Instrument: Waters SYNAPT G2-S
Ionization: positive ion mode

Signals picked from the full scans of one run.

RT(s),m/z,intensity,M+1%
209,247.162,2.7e2,-
209,158.117,2.7e2,-
209,110.071,2.5e2,-
209,209.153,2.3e2,-
209,335.339,2.1e2,-
209,231.122,1.7e2,-
209,537.162,1.3e2,-
209,139.051,1.2e2,-
210,171.149,4.5e2,-
210,834.221,2.9e2,-
210,145.104,2.5e2,-
210,571.425,2.0e2,-
210,761.233,1.7e2,78
210,299.110,1.5e2,-
210,206.127,1.4e2,-
212,388.393,3.0e2,-
212,181.169,2.2e2,-
212,138.103,1.6e2,-
212,180.100,1.4e2,-
212,216.124,1.4e2,-
212,247.037,1.2e2,-
213,207.123,2.0e2,-
213,273.167,1.9e2,-
214,693.177,3.2e2,-
214,138.055,3.0e2,-
214,166.097,1.6e2,-
214,782.252,1.6e2,-
214,224.127,1.5e2,-
214,190.096,1.3e2,-
214,152.071,1.3e2,-
215,126.056,2.6e2,-
215,226.144,1.6e2,-
215,311.161,1.5e2,-
215,401.216,1.4e2,-
216,536.160,2.7e2,-
216,171.150,2.7e2,-
216,551.627,2.2e2,-
216,206.138,1.3e2,-
216,614.482,1.2e2,-
217,368.420,2.0e2,-
